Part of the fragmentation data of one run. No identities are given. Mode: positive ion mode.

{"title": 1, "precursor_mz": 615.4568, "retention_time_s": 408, "mzs": [301.2137,302.2169,319.2218,320.2256,321.2315,559.2841], "intensities": [255,70,999,203,22,27]}

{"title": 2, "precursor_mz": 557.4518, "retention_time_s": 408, "mzs": [105.0733,119.0884,157.1027,161.1326,175.1501,189.1634,201.1637,521.4303,539.4423,557.4570], "intensities": [144,212,153,242,159,147,182,166,212,999]}

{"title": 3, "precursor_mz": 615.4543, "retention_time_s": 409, "mzs": [104.1115,188.0910,227.1273,301.2149,302.2164,319.2209,320.2267,321.2281,339.2916,485.2569], "intensities": [29,36,25,176,31,999,141,31,51,40]}

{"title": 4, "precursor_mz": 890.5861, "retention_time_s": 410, "mzs": [104.1118,520.2932,535.2775,536.2933,544.3387,545.3354,594.3497,595.3058,595.3549,596.3784], "intensities": [254,38,215,55,229,111,999,56,263,57]}

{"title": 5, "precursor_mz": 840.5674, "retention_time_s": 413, "mzs": [86.0981,104.1118,459.2504,460.2505,485.2581,518.3221,519.3268,544.3401,545.3311,546.3415], "intensities": [71,481,229,88,429,636,176,999,153,82]}

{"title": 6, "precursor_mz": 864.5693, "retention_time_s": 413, "mzs": [104.1101,105.1125,485.2648,486.2699,518.3206,542.3276,544.3347,545.3336,546.3402,570.3514], "intensities": [361,64,341,87,66,35,999,235,82,113]}

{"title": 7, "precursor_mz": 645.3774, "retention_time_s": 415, "mzs": [140.0725,152.0719,188.0918,206.1017,220.0370,294.0723,341.3033,342.3045,542.3239,560.3293], "intensities": [109,223,461,163,119,84,999,251,117,229]}

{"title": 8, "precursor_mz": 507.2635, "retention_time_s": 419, "mzs": [99.0882,104.1094,176.9895,181.0294,183.8479,184.0753,195.0038,313.2765,327.2851,507.2705], "intensities": [35,88,73,47,39,999,161,108,40,82]}

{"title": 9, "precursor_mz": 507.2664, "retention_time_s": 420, "mzs": [95.0898,104.1088,176.9935,184.0745,195.0056,203.1081,269.0422,313.2626,337.2664,339.2870], "intensities": [68,143,114,999,167,62,58,121,56,70]}

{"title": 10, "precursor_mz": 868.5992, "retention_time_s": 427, "mzs": [146.9816,341.3069,485.2640,487.2759,488.2762,489.2858,544.3403,546.3511,547.3554,548.3568], "intensities": [46,22,23,233,108,28,24,999,301,78]}

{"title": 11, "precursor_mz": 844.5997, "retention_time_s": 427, "mzs": [146.9857,184.0789,341.3052,487.2774,488.2787,526.2851,546.3486,547.3536,548.3563,549.3770], "intensities": [169,77,84,381,124,39,999,400,77,36]}

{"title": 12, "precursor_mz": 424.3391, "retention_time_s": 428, "mzs": [85.0331,95.0903,109.1039,119.0921,135.1140,144.1046,162.0836,237.1081,365.2629,424.3363], "intensities": [999,180,241,76,95,707,87,97,78,549]}

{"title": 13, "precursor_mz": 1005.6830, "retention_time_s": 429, "mzs": [184.0746,185.0782,341.3023,482.3210,504.3054,522.3536,524.3696,525.3729,526.2858,527.2876], "intensities": [761,47,85,113,46,59,999,238,149,39]}

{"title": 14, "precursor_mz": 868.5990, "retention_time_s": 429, "mzs": [146.9840,341.3042,464.3164,482.3170,487.2777,488.2895,544.3333,546.3502,547.3568,548.3598], "intensities": [49,73,36,30,309,49,47,999,203,33]}

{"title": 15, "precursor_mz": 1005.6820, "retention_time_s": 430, "mzs": [184.0747,341.3046,482.3218,483.3270,504.3034,522.3549,524.3680,525.3692,526.2855,527.2866], "intensities": [875,169,431,132,82,143,999,328,344,67]}

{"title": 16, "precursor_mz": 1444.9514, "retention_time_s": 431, "mzs": [464.3162,465.3271,482.3223,483.3260,484.3416,504.3127,526.2860,963.6464,964.6553,965.6520], "intensities": [41,28,999,223,26,32,31,162,33,34]}

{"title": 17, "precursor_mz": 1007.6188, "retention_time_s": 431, "mzs": [184.0748,341.3051,342.3098,464.3095,482.3238,483.3303,522.3503,524.3710,525.3705,526.2851], "intensities": [569,314,119,165,590,142,93,999,342,491]}

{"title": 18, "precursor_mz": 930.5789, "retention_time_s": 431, "mzs": [341.3057,342.3096,421.2753,464.3163,465.3215,482.3236,483.3243,484.3266,526.2895,546.3577], "intensities": [494,219,158,258,149,999,234,115,135,150]}

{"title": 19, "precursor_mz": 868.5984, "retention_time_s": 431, "mzs": [104.1116,207.9993,341.2874,487.2307,487.2803,488.2790,526.2924,546.3497,547.3589,548.3566], "intensities": [174,29,24,38,207,34,36,999,280,70]}

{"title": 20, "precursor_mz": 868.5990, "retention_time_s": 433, "mzs": [104.1114,184.0742,487.2799,488.2733,489.2853,524.3694,546.2776,546.3494,547.3561,548.3639], "intensities": [405,39,252,73,33,29,46,999,299,51]}

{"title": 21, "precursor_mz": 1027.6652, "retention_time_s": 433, "mzs": [104.1114,487.2737,488.2862,524.3697,546.2856,546.3524,547.3528,548.3611], "intensities": [128,49,31,125,31,999,268,52]}

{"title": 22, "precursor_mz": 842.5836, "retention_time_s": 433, "mzs": [104.1117,105.1141,184.0705,341.3013,487.2789,488.2776,525.3820,546.3498,547.3541,548.3564], "intensities": [286,31,29,34,320,162,32,999,220,75]}

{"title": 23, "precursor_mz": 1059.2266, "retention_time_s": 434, "mzs": [104.1125,524.3701,525.3689,526.3776,546.3490,547.3517,1047.7245,1048.7490,1049.7549,1050.7404], "intensities": [139,999,313,91,899,213,293,223,129,84]}

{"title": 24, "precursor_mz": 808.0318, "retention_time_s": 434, "mzs": [104.1111,105.1152,184.0723,487.2768,524.3719,525.3713,546.3500,547.3531,548.3581,549.3552], "intensities": [224,24,102,56,84,25,999,288,42,21]}

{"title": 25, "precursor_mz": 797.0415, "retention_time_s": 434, "mzs": [104.1103,184.0734,487.2784,506.3586,524.3671,525.3719,526.3782,546.3502,547.3539,548.3593], "intensities": [160,54,67,26,794,200,44,999,269,60]}

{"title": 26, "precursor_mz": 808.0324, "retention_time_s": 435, "mzs": [104.1095,184.0728,487.2774,488.2731,524.3673,525.3698,546.3514,547.3555,548.3624], "intensities": [120,158,114,20,57,22,999,401,60]}

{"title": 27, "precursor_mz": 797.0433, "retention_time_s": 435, "mzs": [104.1117,184.0751,487.2743,506.3453,524.3685,525.3724,526.3668,546.3495,547.3543,548.3538], "intensities": [270,131,80,48,821,190,42,999,347,97]}

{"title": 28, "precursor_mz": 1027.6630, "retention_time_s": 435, "mzs": [104.1107,184.0715,487.2809,504.3090,524.3674,525.3751,546.3508,547.3568,548.3221,548.3660], "intensities": [199,87,95,67,337,53,999,374,41,41]}

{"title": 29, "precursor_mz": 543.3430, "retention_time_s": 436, "mzs": [104.1108,146.9839,341.3031,487.2769,488.2819], "intensities": [350,43,28,999,84]}

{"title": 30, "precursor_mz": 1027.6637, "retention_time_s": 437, "mzs": [104.1101,443.2485,487.2841,504.3047,522.3340,524.3690,525.3685,546.3527,547.3519,548.3591], "intensities": [141,35,43,78,41,515,53,999,370,53]}

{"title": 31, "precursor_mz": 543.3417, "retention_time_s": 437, "mzs": [86.1027,104.1110,146.9824,184.0726,341.3027,487.2777,488.2787], "intensities": [29,474,59,21,49,999,82]}

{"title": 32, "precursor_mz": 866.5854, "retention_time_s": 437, "mzs": [104.1102,184.0763,341.3058,487.2793,488.2825,489.2905,524.3717,546.3514,547.3578,548.3477], "intensities": [202,48,84,249,136,44,85,999,279,44]}

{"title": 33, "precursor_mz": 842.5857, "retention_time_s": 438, "mzs": [104.1095,105.1140,341.3042,487.2746,488.2795,546.3503,547.3524,548.2957,548.3577,549.3626], "intensities": [200,71,43,305,87,999,328,28,48,24]}

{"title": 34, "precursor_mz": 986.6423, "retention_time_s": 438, "mzs": [104.1129,184.0719,341.3030,508.2934,524.3685,525.3739,526.3061,526.3646,546.3497,547.3475], "intensities": [112,96,174,104,999,296,193,85,262,94]}

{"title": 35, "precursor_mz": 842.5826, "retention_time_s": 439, "mzs": [104.1126,341.3069,465.2306,483.2397,487.2774,488.2911,526.2914,546.3510,547.3561,572.3704], "intensities": [283,48,49,42,409,60,41,999,326,41]}

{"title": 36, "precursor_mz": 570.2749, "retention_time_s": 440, "mzs": [104.1111,146.9844,184.0759,367.3190,465.2343,466.2379,469.2617,483.2423,513.2930,514.2963], "intensities": [613,136,182,114,403,153,66,239,999,233]}

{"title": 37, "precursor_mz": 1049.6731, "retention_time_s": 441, "mzs": [104.1120,184.0735,341.3016,421.2669,508.3014,524.3699,525.3714,526.3136,527.3198,546.3481], "intensities": [67,78,195,83,148,999,395,286,74,94]}

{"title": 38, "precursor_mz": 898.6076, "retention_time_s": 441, "mzs": [104.1111,184.0712,465.2227,487.2764,546.2753,546.3530,547.3559,548.2980,548.3579,572.3694], "intensities": [288,91,49,132,80,999,215,82,52,133]}

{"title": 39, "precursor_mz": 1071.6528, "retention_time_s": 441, "mzs": [104.1126,524.3713,546.3533,547.3555,548.2962,548.3533,550.3836,551.3995,572.3726,1069.7076], "intensities": [160,207,999,161,370,64,462,85,69,77]}

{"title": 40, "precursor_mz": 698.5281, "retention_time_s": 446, "mzs": [184.0702,310.1465,315.0043,346.2701,347.2753,348.2838,375.2524,376.2476,377.2576,417.2307], "intensities": [214,39,38,999,218,90,241,47,71,37]}

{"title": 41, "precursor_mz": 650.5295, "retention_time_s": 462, "mzs": [184.0750,185.0726,214.1432,321.2404,322.2717,323.1418,323.2735,325.1995,351.2476,352.2534], "intensities": [228,85,181,239,999,96,281,150,397,92]}

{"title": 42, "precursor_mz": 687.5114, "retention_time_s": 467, "mzs": [97.0691,184.0755,214.0800,333.2388,334.2410,335.2386,376.3193,377.2637,378.2688,379.2676], "intensities": [28,36,26,999,205,27,52,380,97,34]}

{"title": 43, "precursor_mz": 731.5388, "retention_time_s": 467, "mzs": [184.0745,185.0774,376.3176,377.2643,378.2675,401.2680,402.2693,425.2130,425.2567,483.2392], "intensities": [389,38,181,999,254,91,28,38,25,20]}

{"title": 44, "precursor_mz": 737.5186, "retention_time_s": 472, "mzs": [184.0736,245.2239,263.2398,264.2389,377.2633,378.2678,379.2729,380.2756,411.2000,413.2000], "intensities": [245,163,530,149,638,999,703,216,307,209]}

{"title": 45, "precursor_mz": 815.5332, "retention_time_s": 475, "mzs": [135.0060,148.9986,184.0751,185.0751,186.0710,325.2285,348.1951,461.1880,461.2612,462.2606], "intensities": [28,26,999,143,30,27,27,34,310,90]}

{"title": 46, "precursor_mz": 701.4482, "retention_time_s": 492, "mzs": [184.0748,371.2536,373.2096,374.2134,375.2199], "intensities": [314,51,999,217,22]}

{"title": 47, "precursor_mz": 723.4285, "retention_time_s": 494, "mzs": [177.1198,184.0738,185.0815,373.2072,374.2108,375.2116,394.2726,395.3077,542.4868,666.4834], "intensities": [50,393,42,999,201,50,43,49,73,46]}

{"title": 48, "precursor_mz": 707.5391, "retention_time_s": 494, "mzs": [184.0736,185.0795,353.2633,354.2710,373.2107,374.2130,375.2194,377.2628,378.2626,379.2804], "intensities": [802,82,495,128,186,164,48,999,122,218]}

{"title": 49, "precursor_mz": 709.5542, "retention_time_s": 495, "mzs": [351.2314,353.2641,354.2684,355.2760,377.2634,378.2683,379.2799,380.2840,383.1673], "intensities": [32,999,235,23,264,75,843,168,20]}

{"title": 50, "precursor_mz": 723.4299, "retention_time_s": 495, "mzs": [108.0951,146.9827,184.0726,185.0766,353.2640,373.2103,374.2126,393.2737,542.4769,666.4992], "intensities": [86,118,493,109,84,999,344,101,122,144]}

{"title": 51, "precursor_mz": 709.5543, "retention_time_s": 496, "mzs": [351.2237,353.2644,354.2695,355.2684,377.2649,378.2685,379.2795,380.2843,381.2825], "intensities": [27,999,215,28,71,23,788,209,31]}

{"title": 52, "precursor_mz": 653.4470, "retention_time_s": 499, "mzs": [117.0378,214.1403,295.1183,341.2986,349.2090,350.2100,351.2165,353.2639,373.2113,471.2401], "intensities": [45,230,71,85,999,273,54,68,49,47]}

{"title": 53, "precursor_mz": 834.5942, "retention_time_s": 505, "mzs": [146.9832,184.0732,207.9978,649.5170,651.5276,773.5132,774.5617,775.5270,832.5802,834.5983], "intensities": [624,999,183,222,419,248,182,376,361,533]}

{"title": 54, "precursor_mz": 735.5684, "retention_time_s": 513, "mzs": [146.9793,184.0743,185.0788,186.0773,191.1219,325.2080,351.2230,377.2662,379.2818,380.2784], "intensities": [36,999,55,30,29,46,28,33,490,183]}

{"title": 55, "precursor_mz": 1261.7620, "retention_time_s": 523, "mzs": [184.0681,204.0879,205.0927,366.1380,367.1414,572.5303], "intensities": [22,167,21,999,155,24]}

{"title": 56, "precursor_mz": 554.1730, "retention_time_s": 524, "mzs": [116.0741,217.0391,223.0639,225.0419,299.0585,301.2096,304.0163,325.2810,355.0732,551.6393], "intensities": [102,88,142,121,150,999,87,74,199,103]}

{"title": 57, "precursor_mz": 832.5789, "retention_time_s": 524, "mzs": [146.9836,184.0732,649.5152,650.5177,651.5319,773.5075,774.5090,774.5762,775.5175,832.5804], "intensities": [943,519,829,396,292,718,298,468,419,999]}

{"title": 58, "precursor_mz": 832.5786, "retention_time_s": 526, "mzs": [146.9830,184.0743,649.5142,650.5190,651.5283,773.5038,774.5198,774.5688,775.5233,832.5791], "intensities": [764,759,562,299,360,630,267,272,251,999]}

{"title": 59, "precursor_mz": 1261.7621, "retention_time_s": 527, "mzs": [184.0699,204.0873,205.0944,366.1367,367.1424,368.1448,810.6105], "intensities": [33,206,35,999,207,38,41]}

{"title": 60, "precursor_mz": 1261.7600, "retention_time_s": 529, "mzs": [133.0897,144.0591,186.0808,204.0890,366.1377,367.1451,368.1227,572.5259,573.5184,810.5955], "intensities": [22,22,46,104,999,120,23,42,22,21]}

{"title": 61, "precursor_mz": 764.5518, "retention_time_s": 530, "mzs": [146.9845,184.0752,279.2687,341.3028,483.2427,559.5082,705.4813,706.4848,707.4916,764.5568], "intensities": [913,994,190,137,133,161,999,402,173,743]}

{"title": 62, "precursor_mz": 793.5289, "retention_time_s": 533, "mzs": [146.9845,184.0754,421.2900,509.2577,511.2768,512.2812,605.5524,731.4988,790.5737,791.5933], "intensities": [388,715,164,106,999,319,139,124,116,149]}

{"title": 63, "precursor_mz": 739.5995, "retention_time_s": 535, "mzs": [146.9849,184.0740,185.0768,379.2774,381.2953,382.2996,383.2982,683.4922], "intensities": [27,379,21,83,999,245,28,35]}

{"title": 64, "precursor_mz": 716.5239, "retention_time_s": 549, "mzs": [104.0789,133.0863,147.1059,173.0948,184.0756,239.2391,265.1390,395.2413,575.4907,576.5018], "intensities": [57,133,65,55,999,77,65,69,180,106]}

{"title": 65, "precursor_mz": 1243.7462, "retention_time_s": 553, "mzs": [111.0862,144.0740,186.0802,204.0905,205.0809,205.1395,245.8611,366.1404,367.1397,537.5018], "intensities": [47,68,73,181,50,48,47,999,131,48]}

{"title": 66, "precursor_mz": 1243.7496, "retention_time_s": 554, "mzs": [109.1030,185.0809,186.0687,204.0876,366.0948,366.1378,367.1432,860.6061,1086.7919,1225.7341], "intensities": [37,45,75,191,44,999,123,45,38,44]}

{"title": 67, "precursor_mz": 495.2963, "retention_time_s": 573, "mzs": [95.0474,123.0448,181.0786,184.0806,195.0940,212.9880,251.0814,351.1832,465.2729,495.2977], "intensities": [100,85,110,123,74,111,106,76,93,999]}

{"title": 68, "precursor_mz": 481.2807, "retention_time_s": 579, "mzs": [127.0731,173.1012,184.8934,193.0862,195.0945,237.1054,251.2015,253.1427,307.1534,481.2807], "intensities": [49,49,100,68,61,133,52,53,50,999]}

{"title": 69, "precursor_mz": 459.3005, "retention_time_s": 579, "mzs": [159.0229,184.8917,235.0524,236.0558,291.1181,292.1228,347.1754,348.1831,403.2361,457.3574], "intensities": [93,90,999,242,779,176,533,131,79,77]}

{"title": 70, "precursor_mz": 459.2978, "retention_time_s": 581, "mzs": [123.0419,147.1194,159.0202,235.0525,236.0538,291.1140,292.1172,309.1279,347.1763,349.1719], "intensities": [42,89,67,999,52,597,151,47,406,56]}

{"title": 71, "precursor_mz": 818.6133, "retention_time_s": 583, "mzs": [133.0876,135.0075,160.1457,177.1131,184.0749,191.1348,360.3279,481.2841,482.2874,591.3614], "intensities": [82,47,39,49,224,50,56,999,256,38]}

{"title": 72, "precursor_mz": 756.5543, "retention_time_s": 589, "mzs": [86.1014,104.1103,133.0857,146.9846,184.0743,185.0809,249.1673,295.2072,552.5049,756.5566], "intensities": [13,11,19,40,340,10,11,10,10,999]}

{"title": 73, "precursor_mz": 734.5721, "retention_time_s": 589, "mzs": [184.0747,264.2627,282.2762,283.2802,300.2874,536.5046,554.5120,555.5162,572.5199,573.5229], "intensities": [999,110,730,157,271,261,990,491,341,166]}

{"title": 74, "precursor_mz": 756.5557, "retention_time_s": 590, "mzs": [86.1017,117.0980,123.0359,135.0063,146.9826,177.1112,184.0737,295.1533,697.4766,756.5576], "intensities": [9,8,5,7,14,11,172,6,9,999]}

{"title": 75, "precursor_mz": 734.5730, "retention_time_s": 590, "mzs": [184.0740,264.2669,272.2570,282.2773,300.2872,536.5007,554.5109,555.5151,572.5240,573.5212], "intensities": [454,228,105,594,320,158,999,380,341,124]}

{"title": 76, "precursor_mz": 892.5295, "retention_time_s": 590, "mzs": [123.0448,147.1067,177.1150,184.0773,499.2527,505.2245,756.5583,757.5647,758.5499,759.5944], "intensities": [98,124,59,62,53,110,999,609,100,64]}

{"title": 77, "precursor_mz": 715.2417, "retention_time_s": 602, "mzs": [123.0454,142.9404,164.9240,181.0804,232.9084,233.9123,234.9087,300.2928,538.5156,556.5149], "intensities": [110,161,272,99,999,98,101,95,197,122]}

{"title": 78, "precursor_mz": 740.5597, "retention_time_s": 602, "mzs": [103.0809,159.1410,184.0722,197.1189,222.8688,252.0917,290.1663,323.1422,361.1818,740.5601], "intensities": [96,59,456,57,57,66,65,59,58,999]}

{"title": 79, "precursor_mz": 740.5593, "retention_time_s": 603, "mzs": [89.0645,117.0605,147.1022,164.0095,164.9272,184.0742,223.0924,326.8160,738.4987,740.5685], "intensities": [75,65,68,88,76,171,65,63,62,999]}

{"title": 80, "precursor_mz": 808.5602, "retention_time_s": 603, "mzs": [125.1010,146.9850,177.1124,184.0734,208.0017,257.1436,625.5185,740.5602,741.5512,749.5301], "intensities": [75,221,89,999,128,81,72,260,96,93]}

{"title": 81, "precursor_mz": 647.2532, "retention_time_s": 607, "mzs": [142.9402,143.9465,164.9224,165.9205,211.0925,232.9066,237.1084,255.1182,353.2803,375.2765], "intensities": [239,51,999,70,75,658,51,76,75,55]}

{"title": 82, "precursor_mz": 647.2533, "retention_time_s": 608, "mzs": [142.9406,149.1346,164.9220,166.9199,181.0862,219.0263,226.9599,232.9085,264.9420,265.1072], "intensities": [243,31,999,60,44,31,31,381,42,37]}

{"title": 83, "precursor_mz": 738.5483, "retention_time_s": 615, "mzs": [123.0411,158.9737,164.9193,184.0742,191.1089,244.9763,366.1656,398.9240,599.4993,738.5482], "intensities": [69,63,177,246,52,78,65,54,56,999]}

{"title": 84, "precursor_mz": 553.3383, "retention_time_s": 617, "mzs": [142.9406,144.9354,160.9502,237.1109,298.3454,441.2115,497.2752,498.2864,550.6244,551.6356], "intensities": [999,62,37,76,53,79,167,79,390,227]}

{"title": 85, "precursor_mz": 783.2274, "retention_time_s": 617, "mzs": [133.0889,142.9437,146.9811,158.9683,164.9250,184.0737,232.9077,300.8973,599.5237,723.4980], "intensities": [99,82,296,92,492,351,999,137,77,84]}

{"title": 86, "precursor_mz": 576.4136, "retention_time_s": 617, "mzs": [142.9407,164.9213,211.0943,217.2007,227.1218,317.3249,323.1511,327.1715,363.1697,574.4870], "intensities": [276,999,53,44,45,45,58,45,157,49]}

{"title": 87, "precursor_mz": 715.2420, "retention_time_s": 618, "mzs": [142.9415,164.9213,166.9212,177.0945,232.9073,264.2682,265.2700,300.8897,511.2726,536.4844], "intensities": [113,404,67,84,999,166,61,104,100,52]}

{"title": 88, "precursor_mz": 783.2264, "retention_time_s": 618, "mzs": [142.9406,146.9832,164.9238,184.0748,226.9565,232.9080,295.1512,300.8906,368.8770,369.3480], "intensities": [120,143,421,466,99,999,95,315,127,105]}

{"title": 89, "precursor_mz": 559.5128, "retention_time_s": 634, "mzs": [123.0421,156.0762,175.0422,181.0839,192.1224,336.1442,500.4387,501.3075,557.4041,559.5145], "intensities": [62,51,49,70,66,51,68,51,51,999]}

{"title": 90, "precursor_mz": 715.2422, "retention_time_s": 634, "mzs": [115.1191,142.9411,164.9224,193.1145,232.9105,234.9024,269.1343,277.1014,300.8962,511.2868], "intensities": [90,227,999,80,982,121,122,87,153,93]}

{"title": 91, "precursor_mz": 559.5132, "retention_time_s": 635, "mzs": [135.0047,176.0659,226.9490,237.1102,253.1068,267.1518,271.1445,313.2839,499.4146,559.5158], "intensities": [97,71,170,92,71,88,81,59,60,999]}

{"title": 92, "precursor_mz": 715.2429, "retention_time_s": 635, "mzs": [111.0866,164.9215,193.0855,195.0933,232.9087,295.1477,300.8938,302.8889,647.2493,713.3335], "intensities": [85,677,82,105,999,94,310,86,85,102]}

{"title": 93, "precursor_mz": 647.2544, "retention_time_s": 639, "mzs": [109.1051,123.0423,142.9403,144.9343,164.9214,166.9188,219.1066,232.9056,275.0836,287.2844], "intensities": [54,41,227,55,999,54,37,420,48,37]}

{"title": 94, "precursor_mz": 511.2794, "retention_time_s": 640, "mzs": [123.0410,142.9407,193.0842,241.0002,241.0382,256.2599,257.2691,283.2637,305.1030,349.2361], "intensities": [82,999,98,76,74,159,70,198,68,65]}

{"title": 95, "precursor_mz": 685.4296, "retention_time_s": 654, "mzs": [135.0059,193.0815,195.0993,209.0712,238.1161,255.0523,281.1401,327.1376,627.5331,685.4303], "intensities": [116,106,86,70,77,89,117,70,71,999]}

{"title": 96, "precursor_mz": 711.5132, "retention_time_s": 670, "mzs": [164.9212,181.0820,232.9022,295.1503,335.1747,361.2767,495.2411,643.5284,644.5266,645.5224], "intensities": [92,96,97,152,85,88,85,999,354,175]}

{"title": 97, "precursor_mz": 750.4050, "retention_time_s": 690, "mzs": [107.9694,137.0585,209.0821,249.1419,423.2318,467.2488,709.3778,710.3861,711.3698,712.3969], "intensities": [50,48,59,45,78,58,999,561,540,184]}

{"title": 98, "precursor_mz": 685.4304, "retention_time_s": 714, "mzs": [123.0407,133.0822,137.0557,209.0844,253.0986,296.1235,307.1501,349.1817,383.1668,685.4340], "intensities": [59,34,49,40,41,41,39,37,40,999]}

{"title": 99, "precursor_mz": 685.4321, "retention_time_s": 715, "mzs": [135.0126,181.0822,197.0803,237.1158,251.1226,343.2155,395.1996,454.2723,560.4954,685.4321], "intensities": [17,29,20,17,23,19,17,17,23,999]}

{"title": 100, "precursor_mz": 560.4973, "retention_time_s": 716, "mzs": [107.0879,176.0638,191.0463,204.1476,241.0045,277.1438,349.2001,541.3891,558.4992,560.4998], "intensities": [34,26,37,26,25,24,49,25,26,999]}

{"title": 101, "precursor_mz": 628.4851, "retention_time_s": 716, "mzs": [132.9920,151.0765,180.1140,231.0541,249.1535,560.4981,561.4981,562.5040,625.4825,626.5373], "intensities": [41,40,40,35,41,999,424,105,39,36]}

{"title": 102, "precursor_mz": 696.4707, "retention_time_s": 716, "mzs": [87.0610,123.0432,193.1184,237.1154,321.1663,411.2098,541.4965,560.5012,561.5028,562.5037], "intensities": [46,51,43,39,39,45,39,999,434,130]}

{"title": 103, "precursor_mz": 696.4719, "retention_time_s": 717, "mzs": [239.0849,251.1279,267.1585,279.1208,311.2925,351.1762,439.2234,560.4988,561.4989,562.5016], "intensities": [23,33,26,22,28,27,25,999,253,102]}

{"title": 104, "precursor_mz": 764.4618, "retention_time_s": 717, "mzs": [90.9811,123.0444,146.9828,158.9658,226.9057,226.9519,359.0742,532.3513,560.5007,561.4975], "intensities": [333,55,61,999,63,761,57,65,114,101]}

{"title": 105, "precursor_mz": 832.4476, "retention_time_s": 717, "mzs": [158.9645,173.0779,226.9509,227.9561,228.9539,294.9324,295.1510,297.1315,560.4962,561.5018], "intensities": [289,40,999,58,44,42,59,39,103,56]}

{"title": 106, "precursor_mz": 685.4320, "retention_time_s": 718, "mzs": [553.3503,560.4969,685.4319], "intensities": [7,6,999]}

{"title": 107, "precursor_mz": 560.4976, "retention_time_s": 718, "mzs": [102.0776,162.0563,275.0400,313.2212,497.3524,501.4432,560.4974], "intensities": [9,10,12,8,9,9,999]}

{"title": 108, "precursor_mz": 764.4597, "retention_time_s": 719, "mzs": [90.9815,100.1156,101.0719,102.0946,104.1116,158.9656,226.9509,353.1966,560.4987,561.5002], "intensities": [161,51,93,71,63,999,942,78,54,100]}

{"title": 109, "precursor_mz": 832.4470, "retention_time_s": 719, "mzs": [90.9778,158.9641,173.0858,226.9505,227.9530,294.9395,295.1096,295.1465,560.4966,561.5018], "intensities": [36,110,65,999,52,68,52,62,127,49]}

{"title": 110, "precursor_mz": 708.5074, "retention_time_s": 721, "mzs": [439.1991,495.2646,496.2650,551.3258,552.3281,607.3881,608.3923,609.3911,663.4496,664.4520], "intensities": [114,805,258,999,430,997,497,104,726,354]}

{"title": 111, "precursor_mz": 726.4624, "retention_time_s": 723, "mzs": [685.4315,686.4362,687.4385], "intensities": [999,436,125]}

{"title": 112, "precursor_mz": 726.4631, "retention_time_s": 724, "mzs": [685.4325,686.4360,687.4406,688.4463], "intensities": [999,492,111,20]}

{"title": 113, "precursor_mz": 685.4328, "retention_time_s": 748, "mzs": [90.9835,137.0614,226.9532,251.1264,253.1024,323.1405,615.4907,616.4919,617.5148,685.4354], "intensities": [78,75,50,39,47,44,488,181,52,999]}

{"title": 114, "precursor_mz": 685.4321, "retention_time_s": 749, "mzs": [195.0983,287.0493,337.1698,615.3972,615.4955,616.4983,617.5067,624.3788,658.9214,685.4368], "intensities": [49,56,54,65,772,440,73,55,53,999]}

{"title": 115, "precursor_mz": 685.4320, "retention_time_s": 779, "mzs": [176.0683,191.0322,219.0942,237.1096,253.1002,291.1343,337.1597,683.4317,683.6282,685.4383], "intensities": [55,56,49,55,50,52,53,55,75,999]}

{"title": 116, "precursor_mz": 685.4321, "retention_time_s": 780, "mzs": [195.1008,226.9562,237.1161,295.1423,325.2037,349.2142,411.0828,561.2579,683.6390,685.4336], "intensities": [43,63,62,46,44,49,49,43,43,999]}

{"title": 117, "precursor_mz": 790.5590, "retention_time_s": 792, "mzs": [184.0759,185.0792,186.0699,267.2708,421.2724,603.5275,604.5331,605.5451,606.5564,607.5488], "intensities": [999,173,68,77,55,44,44,222,161,81]}

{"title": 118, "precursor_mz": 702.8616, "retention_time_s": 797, "mzs": [90.9804,158.9662,184.0733,200.9518,226.9514,227.9542,291.9033,294.9440,362.9254,430.9114], "intensities": [35,132,108,36,999,79,25,75,214,43]}

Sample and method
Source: Mus musculus
Instrument: maXis 4G
Sample: extract: methanol-water (7:3); treatment: taurocholic acid gavage; material: ileum
Dataset: Bile acids gavage experiment
Accession: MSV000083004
